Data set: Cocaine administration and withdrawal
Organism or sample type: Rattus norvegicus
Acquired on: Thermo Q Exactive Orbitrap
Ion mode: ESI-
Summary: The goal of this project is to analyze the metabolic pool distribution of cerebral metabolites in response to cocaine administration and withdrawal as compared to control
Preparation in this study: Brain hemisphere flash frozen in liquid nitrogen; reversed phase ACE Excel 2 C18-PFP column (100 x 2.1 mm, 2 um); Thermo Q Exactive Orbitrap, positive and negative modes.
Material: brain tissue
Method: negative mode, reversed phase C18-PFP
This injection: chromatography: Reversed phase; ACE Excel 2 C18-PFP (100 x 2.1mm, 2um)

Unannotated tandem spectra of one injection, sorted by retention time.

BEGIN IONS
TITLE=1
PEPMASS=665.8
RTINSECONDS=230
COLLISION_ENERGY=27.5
652.0 7
648.8 5
633.2 15
632.4 100
627.8 6
487.3 3
END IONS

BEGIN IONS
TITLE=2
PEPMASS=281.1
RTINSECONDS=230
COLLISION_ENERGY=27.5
225.1 10
224.0 100
END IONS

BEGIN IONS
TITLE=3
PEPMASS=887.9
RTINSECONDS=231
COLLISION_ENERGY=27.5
876.6 11
875.7 50
873.6 4
871.8 24
870.4 21
869.7 53
865.8 12
863.8 8
862.0 6
861.0 8
849.2 4
844.5 16
843.5 100
838.6 5
837.5 25
833.5 13
832.8 6
828.9 5
826.8 12
825.8 61
800.8 17
794.9 6
715.8 4
714.9 4
496.4 13
488.3 4
487.4 26
472.3 16
END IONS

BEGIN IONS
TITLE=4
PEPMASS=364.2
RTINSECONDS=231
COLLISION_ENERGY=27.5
350.2 4
349.2 36
346.1 5
333.2 17
332.1 100
320.2 15
314.2 12
305.1 19
300.1 16
290.2 3
289.1 20
288.2 37
274.2 4
273.1 17
257.0 5
256.1 23
236.0 4
234.9 66
154.1 3
128.1 4
127.0 57
END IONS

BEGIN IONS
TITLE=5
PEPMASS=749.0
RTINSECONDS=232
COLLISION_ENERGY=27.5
737.4 5
728.8 3
716.0 10
714.9 10
706.4 4
702.5 3
692.4 5
664.1 12
663.1 100
655.1 7
654.2 6
647.8 7
441.7 11
421.9 5
416.2 4
END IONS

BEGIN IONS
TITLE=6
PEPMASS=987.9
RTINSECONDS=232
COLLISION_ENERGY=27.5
979.4 8
971.0 4
970.1 4
957.2 4
956.4 4
910.4 8
894.9 6
887.8 8
877.8 8
877.0 14
876.1 100
859.0 4
851.1 4
850.2 16
841.6 7
841.0 6
793.6 15
792.7 86
791.8 14
783.6 5
782.5 4
765.1 14
764.2 58
757.5 9
756.6 10
750.7 4
729.7 6
728.7 20
END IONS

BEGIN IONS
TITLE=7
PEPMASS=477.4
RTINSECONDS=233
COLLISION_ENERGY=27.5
460.4 14
459.4 49
416.4 15
415.3 73
392.3 17
391.3 100
343.4 6
314.0 4
END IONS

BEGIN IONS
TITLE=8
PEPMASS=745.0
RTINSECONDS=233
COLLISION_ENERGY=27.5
733.4 17
732.4 25
729.9 18
729.1 100
726.2 15
725.2 8
724.1 26
721.8 29
716.5 3
715.0 8
710.3 4
702.7 64
702.0 89
700.4 6
693.9 3
690.3 3
671.4 4
669.5 9
505.4 13
503.8 35
499.1 5
494.7 7
493.7 27
487.7 9
483.9 32
477.9 4
473.8 16
424.2 4
END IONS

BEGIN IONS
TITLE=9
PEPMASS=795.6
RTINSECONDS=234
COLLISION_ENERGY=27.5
786.0 10
784.3 3
783.5 10
781.5 6
779.8 15
775.5 8
771.3 7
765.4 11
761.6 4
757.0 23
756.0 100
747.3 6
741.9 7
741.1 15
721.1 4
715.4 9
504.0 5
493.8 6
484.0 9
473.9 4
END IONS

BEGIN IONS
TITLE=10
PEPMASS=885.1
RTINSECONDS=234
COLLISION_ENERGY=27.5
872.5 4
871.5 4
868.8 4
867.4 7
863.1 6
856.6 7
853.1 4
851.8 100
850.8 4
847.4 31
846.5 6
839.8 7
830.0 60
826.0 17
825.2 80
820.7 5
813.4 5
797.1 14
796.2 30
775.9 3
775.1 11
774.2 29
767.4 6
766.6 12
709.2 4
708.3 21
642.4 4
END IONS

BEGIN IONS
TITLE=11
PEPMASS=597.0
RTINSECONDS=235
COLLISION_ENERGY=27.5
585.9 100
584.8 25
581.4 13
580.4 6
578.5 21
577.1 3
563.7 5
559.3 4
551.3 3
423.3 6
END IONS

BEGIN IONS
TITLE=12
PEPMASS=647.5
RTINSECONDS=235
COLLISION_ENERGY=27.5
638.7 6
636.0 100
635.3 32
634.1 6
633.0 14
632.0 10
631.2 38
629.0 7
628.2 31
626.4 4
625.7 5
622.7 4
618.7 8
618.1 6
616.0 8
615.2 10
614.2 45
609.8 14
607.0 21
605.7 8
604.4 4
603.2 4
602.3 12
599.7 10
592.5 10
577.9 4
343.2 5
220.0 3
END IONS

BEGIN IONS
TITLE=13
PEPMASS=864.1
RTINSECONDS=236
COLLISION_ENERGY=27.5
853.7 100
852.7 4
851.6 15
849.0 6
848.0 90
847.4 34
845.5 9
844.5 14
843.8 33
842.5 15
841.8 57
838.4 17
837.6 35
835.7 6
825.4 4
819.5 9
813.5 4
810.8 4
809.9 10
809.2 10
803.6 12
799.6 15
790.4 5
780.6 4
774.1 11
768.6 4
765.0 4
764.2 12
END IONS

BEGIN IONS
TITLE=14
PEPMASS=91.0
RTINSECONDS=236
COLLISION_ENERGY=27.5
91.0 100
88.8 2
70.9 6
58.9 6
END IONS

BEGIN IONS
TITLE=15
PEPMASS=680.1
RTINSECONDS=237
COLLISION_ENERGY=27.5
669.7 100
669.0 86
664.9 6
662.4 7
661.7 21
660.7 9
END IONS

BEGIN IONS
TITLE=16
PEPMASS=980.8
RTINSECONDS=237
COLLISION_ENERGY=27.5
972.3 6
971.4 9
963.6 5
962.7 10
958.6 5
951.2 3
916.5 5
903.5 8
888.4 5
887.4 8
881.6 7
880.7 19
852.7 6
843.4 13
834.3 9
787.0 7
786.0 76
785.3 100
777.5 8
776.5 8
775.7 4
758.0 23
757.1 94
750.0 24
743.5 5
742.5 15
722.2 10
721.5 27
END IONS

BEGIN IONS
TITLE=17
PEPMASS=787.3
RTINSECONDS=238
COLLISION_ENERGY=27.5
776.1 31
775.1 22
772.5 34
771.7 100
769.0 58
768.2 18
767.1 11
764.5 52
761.3 6
760.1 8
753.9 11
743.4 7
742.6 14
738.5 4
END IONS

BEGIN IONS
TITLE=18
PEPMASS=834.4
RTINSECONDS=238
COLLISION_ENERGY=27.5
823.3 8
819.7 15
818.8 100
814.5 9
811.1 4
810.1 5
801.4 38
800.7 75
797.0 8
796.1 8
794.1 5
790.8 6
789.9 66
785.8 4
785.0 6
782.2 3
776.5 4
775.7 20
774.6 6
767.3 3
766.4 7
708.8 4
END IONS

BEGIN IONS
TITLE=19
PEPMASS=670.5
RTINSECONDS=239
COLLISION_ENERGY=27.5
660.5 7
658.2 14
657.2 26
655.8 4
654.8 25
653.3 4
652.4 12
651.4 50
643.4 48
640.0 11
637.4 17
634.8 8
634.0 17
631.5 13
627.8 3
626.7 7
625.8 4
625.2 12
618.1 3
614.3 3
611.5 7
606.9 5
565.0 3
484.4 5
483.4 26
482.4 100
354.1 3
END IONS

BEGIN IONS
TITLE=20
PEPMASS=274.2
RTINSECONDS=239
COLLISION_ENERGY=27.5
231.2 13
230.2 100
200.0 3
END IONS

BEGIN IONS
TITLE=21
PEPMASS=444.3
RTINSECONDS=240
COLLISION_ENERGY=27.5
427.4 17
426.3 100
425.3 3
401.3 23
400.2 83
383.4 4
382.3 13
356.5 3
338.4 5
316.2 6
315.2 52
314.1 52
304.1 6
271.2 5
225.1 21
194.1 4
181.0 11
146.1 18
128.1 15
END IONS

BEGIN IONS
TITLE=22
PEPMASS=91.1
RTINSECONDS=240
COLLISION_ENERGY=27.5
90.9 100
88.9 4
71.0 5
59.0 4
END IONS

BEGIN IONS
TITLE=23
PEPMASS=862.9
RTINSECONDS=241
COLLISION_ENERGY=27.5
851.4 8
850.6 40
847.5 4
846.8 5
846.1 13
845.1 27
844.5 18
842.4 5
840.7 11
839.6 17
839.0 8
836.6 5
836.0 8
830.2 8
824.5 7
819.6 4
819.0 48
818.2 100
812.3 12
804.1 12
788.1 22
775.7 7
767.1 4
766.1 18
496.5 4
487.5 20
472.2 7
429.9 4
END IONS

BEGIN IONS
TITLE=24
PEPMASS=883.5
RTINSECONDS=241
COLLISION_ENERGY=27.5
753.5 37
752.5 100
708.5 4
673.5 3
632.4 4
END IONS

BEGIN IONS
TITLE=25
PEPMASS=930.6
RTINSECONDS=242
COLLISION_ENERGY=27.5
918.5 29
915.1 7
914.3 7
913.1 19
912.3 22
910.6 4
909.5 4
908.5 13
906.4 4
899.0 3
898.3 4
892.4 3
890.7 18
889.7 42
887.3 4
886.3 100
880.5 10
879.9 9
876.2 7
844.2 5
843.3 8
838.3 6
496.5 6
487.4 17
472.6 5
430.2 4
END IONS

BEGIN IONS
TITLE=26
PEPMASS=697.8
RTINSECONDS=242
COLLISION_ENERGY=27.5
684.3 11
664.5 100
659.9 9
487.2 4
END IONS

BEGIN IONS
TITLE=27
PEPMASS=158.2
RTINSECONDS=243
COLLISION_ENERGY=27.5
158.2 100
138.2 1
129.0 1
125.1 1
114.0 1
113.1 1
112.1 1
103.0 1
97.0 1
87.0 1
84.0 1
END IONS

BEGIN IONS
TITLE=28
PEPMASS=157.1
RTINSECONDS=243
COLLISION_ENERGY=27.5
157.1 100
156.3 12
END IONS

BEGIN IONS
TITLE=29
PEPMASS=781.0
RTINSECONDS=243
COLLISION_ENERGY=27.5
768.8 9
766.8 4
765.4 3
761.3 5
759.6 6
756.8 6
756.1 8
721.3 8
664.2 20
663.0 100
654.2 14
648.0 10
441.8 5
349.2 6
END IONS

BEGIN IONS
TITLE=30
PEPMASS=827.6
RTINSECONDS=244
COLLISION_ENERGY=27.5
816.2 7
815.5 15
811.3 4
780.3 5
779.3 15
767.6 5
757.1 22
756.2 100
748.1 3
742.1 4
741.1 12
503.8 8
493.7 7
483.7 5
473.7 7
END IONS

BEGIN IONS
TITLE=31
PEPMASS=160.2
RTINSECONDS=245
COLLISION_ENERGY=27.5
160.1 15
159.1 100
END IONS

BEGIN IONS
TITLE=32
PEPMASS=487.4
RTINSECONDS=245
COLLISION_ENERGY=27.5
470.3 100
469.3 92
468.1 16
454.2 11
444.2 39
443.2 25
442.5 56
438.7 8
426.4 11
424.3 11
413.4 27
397.2 24
392.2 24
379.0 22
375.0 8
362.2 9
348.2 8
343.3 9
339.2 9
324.3 60
323.1 13
314.1 9
245.3 9
201.2 10
188.2 10
179.3 10
166.9 42
148.8 13
END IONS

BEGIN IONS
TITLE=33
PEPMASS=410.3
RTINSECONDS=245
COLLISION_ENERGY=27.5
393.3 21
392.2 100
391.2 3
367.3 3
366.2 18
282.2 15
281.1 96
128.0 26
END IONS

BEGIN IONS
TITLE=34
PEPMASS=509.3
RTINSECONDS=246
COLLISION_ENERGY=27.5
492.3 27
491.3 100
474.4 3
473.3 9
390.4 9
389.3 37
END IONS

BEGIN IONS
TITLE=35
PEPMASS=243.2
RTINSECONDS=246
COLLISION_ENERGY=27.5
78.9 100
END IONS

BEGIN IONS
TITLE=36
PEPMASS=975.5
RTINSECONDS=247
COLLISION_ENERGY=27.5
567.3 37
487.2 100
END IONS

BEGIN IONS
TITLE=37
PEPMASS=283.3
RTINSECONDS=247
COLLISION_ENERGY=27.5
266.2 11
265.1 62
222.2 14
221.2 100
END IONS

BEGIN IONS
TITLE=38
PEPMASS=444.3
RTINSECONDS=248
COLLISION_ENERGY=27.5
427.3 12
426.3 34
425.3 4
401.3 31
400.3 100
399.3 4
382.2 10
315.2 14
314.2 35
271.2 3
225.0 17
181.1 8
146.0 8
128.0 4
END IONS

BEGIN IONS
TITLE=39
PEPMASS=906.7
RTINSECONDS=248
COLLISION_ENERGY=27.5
896.4 25
894.2 4
891.7 6
890.6 100
888.5 5
887.7 3
886.8 31
885.7 12
884.6 35
881.1 17
880.4 13
876.1 4
874.7 6
862.3 7
852.2 13
846.0 8
842.9 5
842.0 7
833.1 3
826.6 4
822.7 5
817.2 3
810.4 4
809.6 3
806.9 7
798.2 4
782.6 3
768.4 4
END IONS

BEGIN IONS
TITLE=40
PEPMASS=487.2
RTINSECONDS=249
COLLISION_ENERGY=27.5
478.4 14
470.3 14
469.3 100
468.3 15
460.4 21
458.2 14
451.4 11
444.6 11
443.2 20
442.4 22
425.4 13
423.2 8
419.3 8
418.5 15
414.1 18
413.2 12
404.2 7
398.2 11
396.1 9
389.7 8
388.6 14
379.6 8
358.7 17
325.3 11
324.3 32
295.4 8
221.2 15
191.2 12
END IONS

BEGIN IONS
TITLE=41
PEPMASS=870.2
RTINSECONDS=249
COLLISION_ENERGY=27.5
858.9 14
858.1 100
857.4 27
856.5 12
855.4 61
854.4 38
853.6 49
851.9 12
851.0 48
850.2 35
846.8 12
845.7 8
843.3 7
842.3 9
837.1 12
836.5 38
829.6 14
828.8 19
824.4 25
821.1 18
814.8 46
813.7 14
810.4 31
808.2 9
807.5 27
805.8 14
803.5 30
802.6 19
END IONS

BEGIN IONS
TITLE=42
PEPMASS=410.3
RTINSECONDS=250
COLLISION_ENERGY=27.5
393.3 19
392.2 100
367.4 4
366.3 15
282.2 15
281.2 87
127.9 17
END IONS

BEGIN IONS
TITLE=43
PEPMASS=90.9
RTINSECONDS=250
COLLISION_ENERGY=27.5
90.9 100
89.0 2
70.9 5
58.9 6
END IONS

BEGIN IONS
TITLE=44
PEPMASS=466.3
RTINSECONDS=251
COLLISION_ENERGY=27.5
449.3 31
448.2 100
447.2 10
436.5 7
423.3 13
422.3 33
421.5 12
404.9 3
404.1 11
380.4 3
379.3 11
337.1 3
335.4 5
317.2 3
300.2 15
299.2 80
169.0 7
168.0 94
150.1 6
END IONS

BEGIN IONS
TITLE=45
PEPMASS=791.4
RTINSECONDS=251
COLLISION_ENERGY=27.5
777.5 4
776.7 42
770.6 7
766.9 100
766.1 3
END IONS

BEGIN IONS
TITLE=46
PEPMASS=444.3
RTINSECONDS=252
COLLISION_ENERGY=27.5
427.3 29
426.3 100
414.4 20
401.3 4
400.3 44
399.0 11
382.5 7
357.4 5
356.8 6
355.3 6
354.3 6
341.2 3
316.2 13
315.2 44
314.4 14
313.6 3
306.1 5
271.2 12
146.1 30
128.0 27
END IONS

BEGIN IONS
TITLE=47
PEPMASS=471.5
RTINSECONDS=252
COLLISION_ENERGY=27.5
454.4 12
453.3 58
428.5 10
427.4 44
415.2 3
414.3 11
410.5 13
409.3 52
397.3 25
396.4 100
383.4 4
378.3 4
365.3 6
357.4 9
356.2 30
353.3 7
352.3 35
339.3 13
321.3 3
END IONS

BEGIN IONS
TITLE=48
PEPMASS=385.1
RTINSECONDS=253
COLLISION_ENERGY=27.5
306.2 19
305.1 100
END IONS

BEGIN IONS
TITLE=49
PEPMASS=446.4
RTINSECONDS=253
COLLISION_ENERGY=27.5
429.2 27
428.2 100
403.4 12
402.3 39
401.3 3
384.3 5
317.1 13
274.4 4
273.1 25
255.1 3
146.1 6
128.1 21
END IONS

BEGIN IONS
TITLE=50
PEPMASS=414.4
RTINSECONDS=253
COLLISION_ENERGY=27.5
397.4 26
396.3 100
395.3 4
378.2 5
371.4 11
370.3 46
358.4 4
357.3 9
355.2 4
353.3 12
352.2 63
340.3 12
339.2 73
337.8 3
334.2 3
322.4 3
321.3 12
277.4 8
END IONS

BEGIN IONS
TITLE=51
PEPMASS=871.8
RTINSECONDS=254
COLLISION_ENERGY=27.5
862.4 13
861.6 89
856.6 21
855.6 100
854.2 12
852.7 17
851.8 79
850.6 16
849.8 18
846.5 10
845.7 51
836.9 6
829.3 5
827.3 19
817.3 26
815.1 5
798.4 28
792.6 5
791.8 6
789.3 6
788.1 46
782.1 34
778.0 8
776.3 8
772.3 42
769.9 5
744.0 6
733.9 12
END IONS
